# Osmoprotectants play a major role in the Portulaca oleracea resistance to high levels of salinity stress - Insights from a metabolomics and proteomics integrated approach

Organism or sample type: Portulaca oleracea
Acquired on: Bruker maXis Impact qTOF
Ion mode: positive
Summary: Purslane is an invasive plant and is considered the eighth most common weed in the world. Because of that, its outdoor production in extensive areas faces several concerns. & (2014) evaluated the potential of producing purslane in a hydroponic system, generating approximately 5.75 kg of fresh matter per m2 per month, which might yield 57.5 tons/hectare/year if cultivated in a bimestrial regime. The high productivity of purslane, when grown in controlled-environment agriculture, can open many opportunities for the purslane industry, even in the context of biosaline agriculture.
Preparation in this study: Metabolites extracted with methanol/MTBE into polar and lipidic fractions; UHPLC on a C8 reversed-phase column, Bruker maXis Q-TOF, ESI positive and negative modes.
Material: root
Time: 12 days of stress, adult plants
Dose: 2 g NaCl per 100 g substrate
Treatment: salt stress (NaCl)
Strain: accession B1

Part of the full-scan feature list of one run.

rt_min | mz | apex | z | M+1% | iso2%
1.59 | 372.885 | 1.1e3 | - | - | -
1.60 | 313.274 | 1.1e3 | - | - | -
1.61 | 331.285 | 1.5e3 | - | - | -
1.61 | 315.157 | 1.1e3 | - | - | -
1.61 | 662.148 | 9.8e2 | - | - | -
1.61 | 372.320 | 9.4e2 | - | - | -
1.61 | 495.832 | 8.8e2 | - | - | -
1.61 | 810.080 | 7.8e2 | - | - | -
1.62 | 406.329 | 7.8e2 | - | - | -
1.62 | 339.345 | 1.1e3 | - | - | -
1.63 | 474.431 | 1.4e3 | - | - | -
1.63 | 460.415 | 8.7e2 | - | - | -
1.63 | 925.663 | 7.4e2 | - | - | -
1.64 | 320.235 | 1.6e3 | - | - | -
1.64 | 499.320 | 8.1e2 | - | - | -
1.65 | 300.929 | 8.8e2 | - | - | -
1.67 | 360.324 | 1.0e3 | - | - | -
1.67 | 432.281 | 9.0e2 | - | - | -
1.67 | 722.528 | 1.2e3 | - | - | -
1.67 | 809.578 | 8.4e2 | - | - | -
1.68 | 345.141 | 1.2e3 | - | - | -
1.68 | 373.934 | 8.7e2 | - | - | -
1.68 | 452.394 | 7.9e2 | - | - | -
1.69 | 440.872 | 8.2e2 | - | - | -
1.69 | 681.496 | 7.6e2 | - | - | -
1.70 | 371.228 | 9.1e2 | - | - | -
1.70 | 838.599 | 8.3e2 | - | - | -
1.70 | 303.229 | 7.9e2 | - | - | -
1.70 | 465.371 | 7.6e2 | - | - | -
1.71 | 468.390 | 1.2e3 | - | - | -
1.71 | 397.271 | 8.9e2 | - | - | -
1.74 | 490.860 | 1.1e3 | - | - | -
1.75 | 295.921 | 7.4e2 | - | - | -
1.76 | 489.808 | 9.6e2 | - | - | -
1.76 | 867.621 | 9.1e2 | - | - | -
1.76 | 1222.989 | 7.6e2 | - | - | -
1.77 | 816.929 | 8.7e2 | - | - | -
1.77 | 436.277 | 9.4e2 | - | - | -
1.77 | 838.600 | 8.0e2 | - | - | -
1.77 | 926.666 | 7.7e2 | - | - | -
1.78 | 589.410 | 1.4e3 | - | - | -
1.78 | 334.309 | 1.0e3 | - | - | -
1.78 | 590.413 | 9.2e2 | - | - | -
1.80 | 798.566 | 9.7e2 | - | - | -
1.80 | 751.535 | 9.2e2 | - | - | -
1.81 | 645.376 | 8.9e2 | - | - | -
1.82 | 388.254 | 1.3e3 | - | - | -
1.82 | 345.134 | 8.6e2 | - | - | -
1.82 | 378.900 | 1.0e3 | - | - | -
1.82 | 471.794 | 9.4e2 | - | - | -
1.83 | 663.455 | 8.8e2 | - | - | -
1.84 | 359.316 | 1.4e3 | - | - | -
1.84 | 461.363 | 9.2e2 | - | - | -
1.85 | 468.388 | 8.1e2 | - | - | -
1.86 | 372.885 | 7.4e2 | - | - | -
1.87 | 368.426 | 1.3e3 | - | - | -
1.87 | 486.307 | 1.2e3 | - | - | -
1.87 | 324.153 | 1.0e3 | - | - | -
1.87 | 588.534 | 9.6e2 | - | - | -
1.87 | 809.579 | 8.9e2 | 2 | 116 | -
1.87 | 681.495 | 8.6e2 | - | - | -
1.87 | 341.305 | 8.4e2 | - | - | -
1.88 | 367.114 | 9.8e2 | - | - | -
1.88 | 305.246 | 8.0e2 | - | - | -
1.89 | 293.284 | 1.4e3 | - | - | -
1.89 | 348.267 | 1.2e3 | - | - | -
1.89 | 700.843 | 1.0e3 | - | - | -
1.89 | 955.186 | 8.8e2 | - | - | -
1.90 | 397.271 | 1.3e3 | - | - | -
1.92 | 502.462 | 1.6e3 | - | - | -
1.92 | 790.560 | 7.6e2 | - | - | -
1.92 | 407.318 | 1.5e3 | - | - | -
1.93 | 339.346 | 1.0e3 | - | - | -
1.93 | 664.467 | 8.6e2 | - | - | -
1.94 | 778.234 | 9.6e2 | - | - | -
1.94 | 722.520 | 9.1e2 | - | - | -
1.94 | 1042.249 | 7.3e2 | - | - | -
1.94 | 739.203 | 7.3e2 | - | - | -
1.95 | 425.376 | 1.2e3 | - | - | -
1.95 | 465.370 | 9.6e2 | - | - | -
1.95 | 441.371 | 7.7e2 | - | - | -
1.96 | 750.566 | 1.4e3 | 1 | 64 | -
1.96 | 490.861 | 1.0e3 | - | - | -
1.96 | 374.282 | 8.8e2 | - | - | -
1.96 | 693.493 | 8.8e2 | - | - | -
1.96 | 424.362 | 8.0e2 | - | - | -
1.97 | 306.894 | 1.2e3 | - | - | -
1.97 | 774.564 | 8.5e2 | - | - | -
1.97 | 436.278 | 8.3e2 | - | - | -
1.97 | 319.298 | 9.7e2 | - | - | -
1.97 | 700.842 | 9.0e2 | - | - | -
1.97 | 372.885 | 8.1e2 | - | - | -
1.97 | 838.600 | 8.0e2 | - | - | -
1.98 | 358.308 | 1.6e3 | - | - | -
1.98 | 300.896 | 1.2e3 | - | - | -
1.98 | 481.344 | 7.6e2 | - | - | -
1.99 | 300.931 | 9.2e2 | - | - | -
1.99 | 362.866 | 7.8e2 | - | - | -
2.00 | 719.855 | 8.8e2 | - | - | -
2.01 | 955.184 | 8.7e2 | - | - | -
2.01 | 308.194 | 7.3e2 | - | - | -
2.02 | 468.389 | 9.7e2 | - | - | -
2.02 | 371.228 | 8.3e2 | - | - | -
2.02 | 803.543 | 1.4e3 | 1 | 62 | -
2.02 | 469.425 | 7.4e2 | - | - | -
2.03 | 681.493 | 1.0e3 | - | - | -
2.04 | 868.119 | 1.0e3 | - | - | -
2.04 | 959.658 | 8.9e2 | 1 | 95 | -
2.04 | 299.874 | 8.4e2 | - | - | -
2.04 | 453.786 | 7.7e2 | - | - | -
2.04 | 297.242 | 7.6e2 | - | - | -
2.05 | 720.189 | 1.1e3 | - | - | -
2.05 | 954.685 | 9.5e2 | - | - | -
2.05 | 377.326 | 8.7e2 | - | - | -
2.05 | 373.934 | 7.9e2 | - | - | -
2.06 | 482.405 | 1.4e3 | - | - | -
2.06 | 354.285 | 8.2e2 | - | - | -
2.07 | 961.574 | 1.1e3 | - | - | -
2.07 | 509.849 | 8.1e2 | - | - | -
2.07 | 809.580 | 8.0e2 | - | - | -
2.07 | 896.639 | 8.0e2 | - | - | -
2.08 | 372.320 | 1.0e3 | - | - | -
2.08 | 926.164 | 8.0e2 | - | - | -
2.09 | 851.546 | 1.2e3 | - | - | -
2.09 | 739.537 | 8.8e2 | - | - | -
2.10 | 833.517 | 1.6e3 | - | - | -
2.10 | 1042.247 | 9.9e2 | - | - | -
2.10 | 397.272 | 7.5e2 | - | - | -
2.11 | 307.263 | 1.4e3 | - | - | -
2.11 | 719.856 | 1.1e3 | - | - | -
2.12 | 673.407 | 1.5e3 | 1 | 54 | -
2.12 | 855.498 | 1.1e3 | 1 | 70 | -
2.12 | 1222.992 | 9.9e2 | - | - | -
2.12 | 330.175 | 8.5e2 | - | - | -
2.13 | 436.278 | 1.1e3 | - | - | -
2.13 | 461.364 | 1.0e3 | - | - | -
2.13 | 838.597 | 8.3e2 | - | - | -
2.14 | 495.833 | 1.0e3 | - | - | -
2.14 | 664.465 | 7.5e2 | - | - | -
2.16 | 722.517 | 7.8e2 | - | - | -
2.16 | 797.581 | 7.6e2 | - | - | -
2.17 | 315.156 | 8.8e2 | - | - | -
2.18 | 313.329 | 1.1e3 | - | - | -
2.18 | 772.549 | 8.3e2 | - | - | -
2.18 | 781.059 | 7.7e2 | - | - | -
2.19 | 597.488 | 1.3e3 | - | - | -
2.19 | 764.583 | 9.2e2 | - | - | -
2.20 | 739.426 | 1.6e3 | - | - | -
2.20 | 1211.816 | 1.1e3 | - | - | -
2.20 | 406.329 | 9.0e2 | - | - | -
2.20 | 662.150 | 7.8e2 | - | - | -
2.21 | 506.853 | 9.3e2 | - | - | -
2.21 | 363.313 | 7.7e2 | - | - | -
2.22 | 798.565 | 1.2e3 | - | - | -
2.22 | 329.242 | 1.0e3 | - | - | -
2.22 | 340.259 | 7.9e2 | - | - | -
2.22 | 751.536 | 7.4e2 | - | - | -
2.23 | 329.245 | 1.4e3 | - | - | -
2.23 | 635.452 | 1.2e3 | - | - | -
2.23 | 341.350 | 1.2e3 | - | - | -
2.23 | 296.296 | 1.2e3 | - | - | -
2.23 | 681.491 | 8.0e2 | - | - | -
2.25 | 379.300 | 9.3e2 | - | - | -
2.25 | 362.866 | 8.0e2 | - | - | -
2.25 | 354.284 | 7.8e2 | - | - | -
2.25 | 642.802 | 7.7e2 | - | - | -
2.26 | 750.600 | 1.6e3 | 1 | 58 | -
2.26 | 304.307 | 1.6e3 | - | - | -
2.26 | 424.364 | 7.8e2 | - | - | -
2.27 | 471.796 | 1.2e3 | - | - | -
2.27 | 739.536 | 9.2e2 | - | - | -
2.27 | 371.389 | 9.1e2 | - | - | -
2.27 | 1222.991 | 9.5e2 | - | - | -
2.28 | 661.812 | 1.3e3 | - | - | -
2.29 | 516.477 | 1.5e3 | - | - | -
2.29 | 438.380 | 8.9e2 | - | - | -
2.29 | 1012.720 | 8.2e2 | - | - | -
2.30 | 345.140 | 1.5e3 | - | - | -
2.30 | 867.619 | 9.1e2 | - | - | -
2.30 | 430.913 | 8.0e2 | - | - | -
2.32 | 894.314 | 7.4e2 | - | - | -
2.32 | 854.566 | 1.4e3 | - | - | -
2.32 | 397.272 | 9.8e2 | - | - | -
2.32 | 300.896 | 9.4e2 | - | - | -
2.32 | 294.879 | 7.8e2 | - | - | -
2.32 | 300.202 | 7.8e2 | - | - | -
2.33 | 468.389 | 8.6e2 | - | - | -
2.33 | 490.860 | 8.4e2 | - | - | -
2.34 | 506.853 | 9.5e2 | - | - | -
2.35 | 576.506 | 1.3e3 | - | - | -
2.35 | 420.320 | 1.2e3 | - | - | -
2.35 | 551.424 | 1.2e3 | - | - | -
2.36 | 569.431 | 1.5e3 | - | - | -
2.36 | 372.884 | 8.8e2 | - | - | -
2.36 | 873.485 | 8.4e2 | - | - | -
2.36 | 378.900 | 8.2e2 | - | - | -
2.36 | 483.345 | 8.2e2 | - | - | -
2.36 | 299.258 | 7.5e2 | - | - | -
2.37 | 312.326 | 1.3e3 | - | - | -
2.37 | 880.499 | 1.1e3 | - | - | -
